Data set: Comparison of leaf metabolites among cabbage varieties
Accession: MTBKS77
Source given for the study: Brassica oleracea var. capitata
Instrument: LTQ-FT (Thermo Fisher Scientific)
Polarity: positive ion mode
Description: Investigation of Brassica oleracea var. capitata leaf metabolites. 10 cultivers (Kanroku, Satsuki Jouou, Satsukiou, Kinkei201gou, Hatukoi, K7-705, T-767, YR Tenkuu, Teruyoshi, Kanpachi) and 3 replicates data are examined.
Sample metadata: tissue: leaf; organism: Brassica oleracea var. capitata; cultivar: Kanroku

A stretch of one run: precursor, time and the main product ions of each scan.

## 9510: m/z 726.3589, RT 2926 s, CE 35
<peaks>
x=278.1226 y=148
x=487.2195 y=103
x=515.2617 y=143
x=585.4380 y=344
x=596.4346 y=352
x=597.6166 y=130
x=609.2407 y=143
x=611.5519 y=109
x=613.5353 y=1000
x=614.5311 y=100
x=627.3630 y=575
x=628.8951 y=132
x=693.5109 y=110
x=707.5147 y=662
</peaks>

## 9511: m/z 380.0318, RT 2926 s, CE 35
<peaks>
x=311.8824 y=1000
</peaks>

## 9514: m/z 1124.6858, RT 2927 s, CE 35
<peaks>
x=994.6062 y=74
x=995.6812 y=67
x=1038.5898 y=36
x=1065.6741 y=1000
x=1066.6387 y=886
x=1095.6136 y=34
x=1096.7190 y=39
x=1105.6387 y=213
x=1106.6248 y=245
</peaks>

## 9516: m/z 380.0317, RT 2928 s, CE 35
<peaks>
x=311.9423 y=1000
</peaks>

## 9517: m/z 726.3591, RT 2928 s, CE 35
<peaks>
x=404.6570 y=161
x=548.3459 y=119
x=581.9222 y=136
x=596.5568 y=533
x=608.3729 y=235
x=609.2927 y=300
x=612.2313 y=218
x=613.4792 y=1000
x=614.4310 y=273
x=626.9503 y=425
x=627.6323 y=354
x=628.4780 y=270
x=707.4527 y=653
x=708.4390 y=689
</peaks>

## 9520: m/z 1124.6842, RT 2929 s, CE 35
<peaks>
x=994.5581 y=65
x=995.6008 y=66
x=1037.5804 y=31
x=1038.6157 y=40
x=1065.6277 y=838
x=1066.6259 y=1000
x=1105.6443 y=201
x=1106.5868 y=248
</peaks>

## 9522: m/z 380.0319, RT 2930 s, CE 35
<peaks>
x=311.9480 y=1000
</peaks>

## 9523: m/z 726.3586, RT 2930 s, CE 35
<peaks>
x=374.8954 y=251
x=451.5312 y=185
x=472.1409 y=184
x=485.4634 y=218
x=497.1558 y=173
x=584.4641 y=187
x=604.1486 y=219
x=613.3316 y=375
x=614.4830 y=621
x=623.1511 y=165
x=627.4516 y=1000
x=628.1887 y=266
x=646.8763 y=187
x=707.7253 y=250
</peaks>

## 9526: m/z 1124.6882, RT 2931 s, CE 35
<peaks>
x=994.6707 y=67
x=995.6261 y=70
x=1038.6344 y=44
x=1065.6562 y=753
x=1066.6288 y=1000
x=1095.6554 y=30
x=1096.7715 y=36
x=1105.7140 y=190
x=1106.7029 y=237
</peaks>

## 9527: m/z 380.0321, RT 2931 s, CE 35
<peaks>
x=311.9230 y=1000
</peaks>

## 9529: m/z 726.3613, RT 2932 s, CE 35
<peaks>
x=376.2177 y=70
x=559.5189 y=79
x=570.4318 y=104
x=582.6993 y=131
x=585.3418 y=73
x=613.3903 y=438
x=614.4371 y=345
x=627.5071 y=1000
x=628.5782 y=260
x=641.6783 y=83
x=690.4123 y=73
x=707.0281 y=109
x=707.7626 y=493
x=709.0506 y=366
</peaks>

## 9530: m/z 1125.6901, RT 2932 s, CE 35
<peaks>
x=995.6227 y=60
x=996.6440 y=63
x=1039.6272 y=34
x=1066.5894 y=775
x=1067.6162 y=1000
x=1097.6370 y=50
x=1106.5444 y=150
x=1107.6273 y=290
</peaks>

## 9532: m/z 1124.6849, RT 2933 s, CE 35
<peaks>
x=994.4734 y=57
x=995.5793 y=67
x=1038.7401 y=35
x=1065.6870 y=726
x=1066.6451 y=1000
x=1095.6313 y=33
x=1096.7098 y=34
x=1105.6829 y=172
x=1106.6838 y=236
</peaks>

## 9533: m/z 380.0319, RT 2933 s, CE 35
<peaks>
x=311.9320 y=1000
</peaks>

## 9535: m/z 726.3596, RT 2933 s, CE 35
<peaks>
x=331.6945 y=142
x=403.3910 y=157
x=427.3188 y=162
x=450.3192 y=258
x=543.5828 y=124
x=566.8162 y=157
x=612.8766 y=478
x=613.4872 y=709
x=614.2214 y=160
x=627.5071 y=1000
x=637.2463 y=144
x=641.3748 y=134
x=707.5574 y=841
x=708.5257 y=154
</peaks>

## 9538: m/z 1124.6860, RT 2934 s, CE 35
<peaks>
x=994.5753 y=78
x=995.5967 y=73
x=1037.7562 y=36
x=1038.6785 y=39
x=1065.6360 y=917
x=1066.6187 y=1000
x=1095.5510 y=38
x=1096.6538 y=35
x=1105.6271 y=198
x=1106.6228 y=251
</peaks>

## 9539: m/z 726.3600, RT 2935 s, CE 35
<peaks>
x=310.0777 y=196
x=431.4315 y=241
x=511.1724 y=232
x=555.1550 y=193
x=596.4153 y=548
x=597.5048 y=205
x=609.1938 y=252
x=611.9593 y=343
x=613.6058 y=1000
x=615.3897 y=288
x=627.3707 y=559
x=673.1843 y=220
x=707.3488 y=388
x=708.3685 y=490
</peaks>

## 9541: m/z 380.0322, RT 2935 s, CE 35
<peaks>
x=311.9248 y=1000
</peaks>

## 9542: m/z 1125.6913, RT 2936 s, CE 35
<peaks>
x=995.5809 y=40
x=996.5707 y=66
x=1039.6184 y=41
x=1066.5894 y=651
x=1067.6067 y=1000
x=1097.7043 y=32
x=1106.6064 y=125
x=1107.6294 y=266
</peaks>

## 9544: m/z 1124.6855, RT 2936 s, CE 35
<peaks>
x=994.6465 y=70
x=995.6296 y=71
x=1038.6670 y=40
x=1065.7683 y=964
x=1066.6796 y=1000
x=1095.7070 y=36
x=1096.7450 y=46
x=1105.7158 y=193
x=1106.6731 y=275
</peaks>

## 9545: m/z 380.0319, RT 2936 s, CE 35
<peaks>
x=312.0058 y=1000
</peaks>

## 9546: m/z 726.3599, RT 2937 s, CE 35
<peaks>
x=323.3431 y=136
x=485.6527 y=169
x=545.5036 y=130
x=569.2285 y=150
x=587.4581 y=424
x=609.4251 y=305
x=613.4132 y=733
x=627.3959 y=523
x=628.4326 y=216
x=631.6276 y=183
x=632.7182 y=166
x=693.6948 y=135
x=707.4319 y=1000
x=708.4631 y=241
</peaks>

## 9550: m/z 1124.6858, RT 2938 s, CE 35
<peaks>
x=994.5427 y=74
x=995.6932 y=67
x=1037.6116 y=38
x=1038.6409 y=39
x=1065.6273 y=976
x=1066.6108 y=1000
x=1095.6310 y=31
x=1096.7200 y=35
x=1105.6357 y=213
x=1106.6284 y=263
</peaks>

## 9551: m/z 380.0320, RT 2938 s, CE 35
<peaks>
x=311.9644 y=1000
</peaks>

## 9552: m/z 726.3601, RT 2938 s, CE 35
<peaks>
x=417.3470 y=158
x=499.4619 y=149
x=513.1604 y=181
x=538.4019 y=183
x=608.4712 y=155
x=613.3552 y=1000
x=614.5727 y=306
x=627.1307 y=537
x=628.0836 y=224
x=628.6953 y=214
x=631.5915 y=254
x=638.0589 y=237
x=707.3799 y=726
x=708.5225 y=520
</peaks>

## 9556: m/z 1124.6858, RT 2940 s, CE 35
<peaks>
x=994.5754 y=41
x=995.5599 y=64
x=1038.7260 y=43
x=1065.6233 y=508
x=1066.6188 y=1000
x=1096.7532 y=34
x=1105.8254 y=140
x=1106.6812 y=245
</peaks>

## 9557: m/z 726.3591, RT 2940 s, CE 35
<peaks>
x=381.3457 y=92
x=411.9420 y=164
x=564.2792 y=89
x=596.3843 y=298
x=597.6202 y=159
x=609.2662 y=103
x=613.3562 y=1000
x=614.7657 y=358
x=627.4260 y=859
x=628.5668 y=91
x=653.4903 y=115
x=698.7510 y=87
x=707.4261 y=607
x=708.1703 y=394
</peaks>

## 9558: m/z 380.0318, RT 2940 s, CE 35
<peaks>
x=311.9495 y=1000
</peaks>

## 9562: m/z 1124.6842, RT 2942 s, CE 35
<peaks>
x=994.4788 y=59
x=995.5771 y=67
x=1038.7142 y=34
x=1065.6174 y=872
x=1066.6138 y=1000
x=1095.5811 y=36
x=1096.7295 y=42
x=1105.6252 y=183
x=1106.6133 y=237
</peaks>

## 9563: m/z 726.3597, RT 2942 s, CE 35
<peaks>
x=361.3002 y=82
x=456.2990 y=73
x=487.3947 y=74
x=546.6389 y=75
x=557.5369 y=91
x=609.3308 y=201
x=613.5311 y=1000
x=614.6013 y=184
x=627.4974 y=382
x=631.9968 y=129
x=655.7379 y=94
x=665.6256 y=75
x=666.7949 y=143
x=707.7287 y=434
</peaks>

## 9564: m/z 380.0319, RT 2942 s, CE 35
<peaks>
x=311.9350 y=1000
</peaks>

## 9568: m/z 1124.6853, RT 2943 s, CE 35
<peaks>
x=994.6570 y=77
x=995.6096 y=48
x=1038.6067 y=45
x=1065.6792 y=865
x=1066.6482 y=1000
x=1095.6407 y=30
x=1096.7527 y=41
x=1105.7217 y=193
x=1106.6438 y=259
</peaks>

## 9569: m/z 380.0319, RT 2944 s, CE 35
<peaks>
x=311.8900 y=1000
</peaks>

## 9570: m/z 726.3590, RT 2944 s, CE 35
<peaks>
x=558.2993 y=71
x=595.2360 y=83
x=596.5074 y=867
x=597.5812 y=80
x=605.2927 y=75
x=608.3876 y=92
x=609.3090 y=331
x=612.9120 y=125
x=613.5173 y=1000
x=614.6340 y=102
x=627.4342 y=383
x=628.3336 y=79
x=707.4101 y=540
x=708.3083 y=638
</peaks>

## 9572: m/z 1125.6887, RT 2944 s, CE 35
<peaks>
x=995.5842 y=78
x=996.6365 y=52
x=1038.8208 y=37
x=1065.9984 y=144
x=1066.6892 y=1000
x=1067.6582 y=853
x=1096.6191 y=31
x=1097.7814 y=38
x=1106.6393 y=266
x=1107.6653 y=223
</peaks>

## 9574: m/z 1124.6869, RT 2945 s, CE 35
<peaks>
x=994.5781 y=62
x=995.6301 y=76
x=1038.6362 y=41
x=1065.6155 y=723
x=1066.5963 y=1000
x=1096.7749 y=31
x=1105.7134 y=149
x=1106.6388 y=234
</peaks>

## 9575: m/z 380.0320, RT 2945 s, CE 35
<peaks>
x=311.9495 y=1000
</peaks>

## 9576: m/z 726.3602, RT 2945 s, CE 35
<peaks>
x=336.3276 y=64
x=500.7391 y=91
x=503.5635 y=67
x=596.6469 y=205
x=597.4129 y=55
x=609.3072 y=98
x=613.4111 y=1000
x=614.5201 y=149
x=627.4658 y=268
x=628.6192 y=120
x=632.8578 y=90
x=707.1443 y=365
x=707.8819 y=157
x=708.6555 y=276
</peaks>

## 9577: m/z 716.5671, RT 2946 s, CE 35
<peaks>
x=273.2975 y=123
x=341.1104 y=165
x=379.2244 y=109
x=410.4607 y=211
x=429.0657 y=154
x=436.0934 y=165
x=438.3917 y=162
x=472.4578 y=214
x=520.3087 y=281
x=554.2628 y=616
x=575.4046 y=1000
x=633.5649 y=128
x=672.0182 y=123
x=684.8984 y=190
</peaks>

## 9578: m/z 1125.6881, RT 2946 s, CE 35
<peaks>
x=995.8188 y=51
x=996.6428 y=56
x=1039.5903 y=52
x=1066.0780 y=156
x=1066.8264 y=790
x=1067.6754 y=1000
x=1097.7085 y=46
x=1106.6133 y=158
x=1107.6588 y=323
</peaks>

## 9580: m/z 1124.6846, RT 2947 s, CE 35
<peaks>
x=863.4504 y=35
x=994.6245 y=66
x=995.6079 y=69
x=1037.6406 y=31
x=1038.6370 y=33
x=1065.6912 y=1000
x=1066.6216 y=984
x=1095.6085 y=39
x=1096.6841 y=36
x=1105.6858 y=220
x=1106.6597 y=263
</peaks>

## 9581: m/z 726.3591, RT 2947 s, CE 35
<peaks>
x=265.1844 y=143
x=353.2646 y=160
x=585.3464 y=277
x=596.4917 y=272
x=597.4134 y=411
x=598.3953 y=374
x=611.2178 y=310
x=613.4656 y=1000
x=627.4230 y=558
x=628.3911 y=289
x=634.3778 y=192
x=689.4796 y=158
x=707.3656 y=610
x=708.4188 y=551
</peaks>

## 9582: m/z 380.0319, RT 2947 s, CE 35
<peaks>
x=311.9405 y=1000
</peaks>

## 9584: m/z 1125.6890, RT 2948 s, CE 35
<peaks>
x=995.6490 y=69
x=996.6333 y=43
x=1066.6146 y=1000
x=1067.6104 y=655
x=1096.7286 y=34
x=1106.6597 y=227
x=1107.6584 y=187
</peaks>

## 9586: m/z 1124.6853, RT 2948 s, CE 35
<peaks>
x=994.6887 y=48
x=995.5984 y=60
x=1065.6342 y=573
x=1066.6140 y=1000
x=1096.6279 y=36
x=1105.6379 y=141
x=1106.6238 y=250
</peaks>

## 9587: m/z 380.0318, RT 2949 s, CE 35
<peaks>
x=311.9382 y=1000
</peaks>

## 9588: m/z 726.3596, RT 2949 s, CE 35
<peaks>
x=460.9845 y=204
x=524.3064 y=195
x=564.8791 y=132
x=569.6093 y=120
x=597.5948 y=176
x=612.3417 y=124
x=613.4317 y=401
x=614.4944 y=558
x=627.5126 y=1000
x=637.3139 y=230
x=639.3101 y=189
x=655.7415 y=117
x=707.3094 y=427
x=708.1816 y=389
</peaks>

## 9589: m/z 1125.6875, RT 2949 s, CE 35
<peaks>
x=995.6420 y=60
x=996.6273 y=62
x=1039.6907 y=35
x=1065.8418 y=77
x=1066.6733 y=792
x=1067.6580 y=1000
x=1097.7239 y=34
x=1106.5886 y=174
x=1107.6646 y=274
</peaks>

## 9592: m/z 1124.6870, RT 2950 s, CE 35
<peaks>
x=994.5559 y=37
x=995.5544 y=69
x=1038.6592 y=46
x=1065.6476 y=419
x=1066.6023 y=1000
x=1105.7837 y=106
x=1106.6617 y=245
</peaks>

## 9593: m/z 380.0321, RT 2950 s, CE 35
<peaks>
x=311.9474 y=1000
</peaks>

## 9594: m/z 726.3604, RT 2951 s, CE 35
<peaks>
x=203.1553 y=140
x=371.3864 y=190
x=493.4207 y=218
x=609.0992 y=213
x=613.4212 y=556
x=614.2648 y=271
x=627.5309 y=1000
x=628.4567 y=252
x=645.6157 y=194
x=676.1541 y=127
x=697.4644 y=348
x=698.5712 y=174
x=707.5074 y=624
x=708.4628 y=453
</peaks>

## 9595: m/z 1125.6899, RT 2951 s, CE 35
<peaks>
x=995.7231 y=85
x=996.5991 y=53
x=1038.7289 y=37
x=1066.0681 y=229
x=1066.6986 y=1000
x=1067.6133 y=733
x=1096.6475 y=43
x=1106.6646 y=278
x=1107.7297 y=204
</peaks>

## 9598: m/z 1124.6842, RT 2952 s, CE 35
<peaks>
x=863.4801 y=31
x=994.6182 y=73
x=995.5928 y=68
x=1037.6589 y=38
x=1038.7328 y=43
x=1065.6694 y=1000
x=1066.6516 y=984
x=1095.6290 y=33
x=1096.6277 y=34
x=1105.7185 y=235
x=1106.6921 y=237
</peaks>

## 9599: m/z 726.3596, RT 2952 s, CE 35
<peaks>
x=243.1252 y=71
x=299.2086 y=65
x=473.3352 y=61
x=583.3741 y=97
x=596.4633 y=255
x=597.4026 y=136
x=610.4266 y=61
x=613.4122 y=1000
x=627.4976 y=535
x=628.5991 y=61
x=646.5079 y=100
x=689.2188 y=82
x=697.2515 y=77
x=707.4522 y=361
</peaks>

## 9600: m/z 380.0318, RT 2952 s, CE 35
<peaks>
x=311.9552 y=1000
</peaks>

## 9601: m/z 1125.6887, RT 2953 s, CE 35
<peaks>
x=995.5538 y=37
x=996.6487 y=72
x=1039.6589 y=31
x=1065.8854 y=65
x=1066.6580 y=517
x=1067.6080 y=1000
x=1097.6514 y=37
x=1106.5819 y=117
x=1107.6531 y=251
</peaks>

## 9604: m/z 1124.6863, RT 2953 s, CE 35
<peaks>
x=994.5627 y=52
x=995.6006 y=64
x=1038.7563 y=32
x=1065.6431 y=647
x=1066.6106 y=1000
x=1096.6772 y=39
x=1105.6458 y=137
x=1106.5813 y=252
</peaks>

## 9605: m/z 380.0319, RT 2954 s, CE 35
<peaks>
x=311.9210 y=1000
</peaks>

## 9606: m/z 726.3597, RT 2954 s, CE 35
<peaks>
x=544.7542 y=66
x=584.5327 y=66
x=596.4480 y=272
x=597.2457 y=261
x=609.3351 y=210
x=613.6009 y=1000
x=614.5543 y=188
x=625.3444 y=109
x=627.5898 y=427
x=665.8459 y=77
x=694.4255 y=95
x=707.5729 y=603
x=708.6488 y=74
x=709.4399 y=97
</peaks>

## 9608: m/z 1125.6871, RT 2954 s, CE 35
<peaks>
x=995.6893 y=49
x=996.6514 y=78
x=1039.7804 y=33
x=1065.9806 y=99
x=1066.6284 y=613
x=1067.6116 y=1000
x=1096.6671 y=32
x=1097.6862 y=33
x=1106.6134 y=150
x=1107.6382 y=259
</peaks>

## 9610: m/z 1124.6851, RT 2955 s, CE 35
<peaks>
x=994.5598 y=39
x=995.5948 y=83
x=1038.6064 y=38
x=1065.6421 y=486
x=1066.6240 y=1000
x=1096.5986 y=36
x=1105.6475 y=105
x=1106.6201 y=234
</peaks>

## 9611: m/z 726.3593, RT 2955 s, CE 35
<peaks>
x=212.0258 y=88
x=333.3586 y=65
x=392.8264 y=79
x=543.7130 y=71
x=596.4416 y=808
x=608.1462 y=323
x=609.4646 y=232
x=612.2967 y=63
x=613.4029 y=1000
x=614.3758 y=239
x=627.6747 y=391
x=628.4661 y=236
x=707.7175 y=525
x=708.5247 y=364
</peaks>

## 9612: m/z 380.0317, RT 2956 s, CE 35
<peaks>
x=311.9059 y=1000
</peaks>

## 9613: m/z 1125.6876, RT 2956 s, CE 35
<peaks>
x=995.6431 y=67
x=996.7131 y=47
x=1038.6216 y=33
x=1066.5679 y=1000
x=1067.6046 y=847
x=1096.6775 y=31
x=1097.6549 y=31
x=1106.6121 y=218
x=1107.6147 y=238
</peaks>

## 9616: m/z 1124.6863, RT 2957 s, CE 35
<peaks>
x=994.6292 y=68
x=995.6278 y=59
x=1038.6533 y=45
x=1065.6754 y=973
x=1066.6313 y=1000
x=1095.6541 y=37
x=1096.6685 y=33
x=1105.6387 y=228
x=1106.5867 y=246
</peaks>

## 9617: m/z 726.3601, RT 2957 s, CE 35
<peaks>
x=367.2086 y=190
x=460.4058 y=207
x=568.2111 y=151
x=588.7800 y=163
x=596.2103 y=320
x=597.4503 y=154
x=609.5185 y=178
x=613.4756 y=1000
x=614.2881 y=222
x=627.1089 y=341
x=676.1393 y=148
x=695.1102 y=155
x=707.3610 y=384
x=708.2653 y=874
</peaks>

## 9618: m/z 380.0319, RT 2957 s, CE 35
<peaks>
x=311.9234 y=1000
</peaks>

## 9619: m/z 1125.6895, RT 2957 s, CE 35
<peaks>
x=995.6284 y=49
x=996.7704 y=66
x=1038.7131 y=33
x=1039.6750 y=37
x=1066.0809 y=151
x=1066.7947 y=916
x=1067.6980 y=1000
x=1097.7866 y=49
x=1106.6871 y=177
x=1107.7507 y=263
</peaks>

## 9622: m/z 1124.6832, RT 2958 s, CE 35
<peaks>
x=994.6136 y=75
x=995.6882 y=58
x=1037.6307 y=35
x=1038.6189 y=42
x=1065.6013 y=913
x=1066.6293 y=1000
x=1095.5952 y=32
x=1096.6316 y=38
x=1105.6289 y=217
x=1106.6011 y=263
</peaks>

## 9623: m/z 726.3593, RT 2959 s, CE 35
<peaks>
x=331.1114 y=128
x=389.3580 y=76
x=596.3085 y=1000
x=597.4369 y=83
x=607.3128 y=77
x=608.2384 y=198
x=609.2798 y=646
x=613.3244 y=976
x=614.4942 y=81
x=627.5365 y=208
x=628.6620 y=311
x=641.4298 y=85
x=707.3310 y=448
x=708.3029 y=703
</peaks>

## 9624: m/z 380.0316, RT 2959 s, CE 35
<peaks>
x=311.9328 y=1000
</peaks>

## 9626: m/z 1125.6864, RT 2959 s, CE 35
<peaks>
x=995.6549 y=70
x=996.6763 y=60
x=1038.6860 y=35
x=1039.7070 y=39
x=1066.0630 y=211
x=1066.7656 y=1000
x=1067.6650 y=777
x=1096.6692 y=36
x=1097.6255 y=38
x=1106.7037 y=205
x=1107.6538 y=237
</peaks>

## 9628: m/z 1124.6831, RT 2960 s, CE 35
<peaks>
x=994.6570 y=68
x=995.6084 y=68
x=1038.6145 y=33
x=1065.6788 y=948
x=1066.6561 y=1000
x=1095.6484 y=31
x=1096.7291 y=35
x=1105.6814 y=216
x=1106.6879 y=277
</peaks>

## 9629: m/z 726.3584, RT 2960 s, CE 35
<peaks>
x=371.1948 y=186
x=466.9517 y=350
x=486.4084 y=232
x=497.1266 y=208
x=595.6215 y=338
x=597.5334 y=399
x=611.1489 y=228
x=611.8795 y=209
x=613.4534 y=1000
x=614.8205 y=218
x=627.5065 y=985
x=656.6509 y=312
x=707.4507 y=880
x=708.4444 y=566
</peaks>

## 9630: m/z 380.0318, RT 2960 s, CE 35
<peaks>
x=311.9359 y=1000
</peaks>

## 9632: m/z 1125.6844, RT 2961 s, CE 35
<peaks>
x=995.6609 y=65
x=996.6504 y=40
x=1066.6400 y=1000
x=1067.6328 y=594
x=1096.6541 y=39
x=1106.6628 y=203
x=1107.6802 y=170
</peaks>

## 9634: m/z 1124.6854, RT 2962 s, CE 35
<peaks>
x=994.5748 y=55
x=995.6041 y=67
x=1038.7625 y=31
x=1065.6700 y=547
x=1066.6433 y=1000
x=1096.6902 y=31
x=1105.6267 y=106
x=1106.6702 y=244
</peaks>

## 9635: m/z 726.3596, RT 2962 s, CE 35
<peaks>
x=297.0099 y=151
x=371.4460 y=84
x=578.2740 y=77
x=601.6219 y=111
x=609.1601 y=138
x=612.1371 y=81
x=613.5463 y=1000
x=614.6791 y=261
x=625.1832 y=77
x=627.7388 y=184
x=628.4992 y=79
x=676.3298 y=86
x=696.6517 y=117
x=707.4005 y=520
</peaks>

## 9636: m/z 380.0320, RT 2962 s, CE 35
<peaks>
x=311.9207 y=1000
</peaks>

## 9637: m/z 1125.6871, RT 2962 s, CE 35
<peaks>
x=995.6372 y=64
x=996.5792 y=70
x=1038.5167 y=31
x=1039.5671 y=44
x=1066.0815 y=172
x=1066.7809 y=1000
x=1067.6757 y=824
x=1097.6299 y=43
x=1106.6296 y=195
x=1107.6361 y=269
</peaks>

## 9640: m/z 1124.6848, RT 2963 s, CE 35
<peaks>
x=863.6118 y=30
x=994.5811 y=72
x=995.6764 y=56
x=1038.6680 y=36
x=1065.6899 y=1000
x=1066.6190 y=794
x=1095.6228 y=34
x=1105.6616 y=212
x=1106.6448 y=211
</peaks>

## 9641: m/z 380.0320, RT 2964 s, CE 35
<peaks>
x=311.9315 y=1000
</peaks>

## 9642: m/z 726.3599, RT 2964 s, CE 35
<peaks>
x=358.2647 y=222
x=368.3286 y=126
x=431.4399 y=319
x=499.3156 y=263
x=582.2737 y=328
x=612.6213 y=159
x=613.4176 y=1000
x=614.5812 y=489
x=627.4252 y=588
x=628.3604 y=266
x=683.3467 y=131
x=707.1263 y=688
x=707.7388 y=148
x=708.4687 y=481
</peaks>

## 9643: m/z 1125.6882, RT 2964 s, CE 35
<peaks>
x=995.5271 y=71
x=996.5599 y=95
x=1038.7314 y=33
x=1039.8020 y=31
x=1065.9181 y=99
x=1066.8073 y=956
x=1067.6566 y=1000
x=1097.5883 y=47
x=1106.6068 y=173
x=1107.6359 y=290
</peaks>

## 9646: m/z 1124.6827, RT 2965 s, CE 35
<peaks>
x=994.5283 y=66
x=995.5735 y=78
x=1038.6250 y=40
x=1065.6696 y=865
x=1066.6367 y=1000
x=1096.6736 y=31
x=1105.6039 y=188
x=1106.6377 y=241
</peaks>

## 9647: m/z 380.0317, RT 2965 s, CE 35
<peaks>
x=311.9368 y=1000
</peaks>

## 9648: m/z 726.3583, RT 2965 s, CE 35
<peaks>
x=254.9512 y=191
x=329.3101 y=417
x=515.1956 y=306
x=562.8003 y=385
x=564.2993 y=224
x=609.1812 y=215
x=613.6214 y=627
x=614.2845 y=483
x=627.5388 y=1000
x=628.5248 y=260
x=640.0814 y=407
x=695.6074 y=368
x=707.7269 y=809
x=708.5967 y=292
</peaks>

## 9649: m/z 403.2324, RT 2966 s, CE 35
<peaks>
x=213.0840 y=53
x=268.8864 y=49
x=272.7855 y=110
x=328.8872 y=1000
x=361.0258 y=142
</peaks>

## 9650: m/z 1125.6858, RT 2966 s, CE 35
<peaks>
x=995.6282 y=64
x=996.6447 y=43
x=1038.6506 y=34
x=1039.5562 y=32
x=1066.6331 y=1000
x=1067.6277 y=649
x=1096.6550 y=32
x=1106.6278 y=232
x=1107.7163 y=184
</peaks>

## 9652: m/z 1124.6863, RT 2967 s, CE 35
<peaks>
x=994.7224 y=47
x=995.6418 y=57
x=1038.6533 y=31
x=1065.6505 y=542
x=1066.6366 y=1000
x=1096.7167 y=33
x=1105.7893 y=154
x=1106.6981 y=226
</peaks>

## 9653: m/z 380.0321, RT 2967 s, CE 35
<peaks>
x=311.9315 y=1000
</peaks>
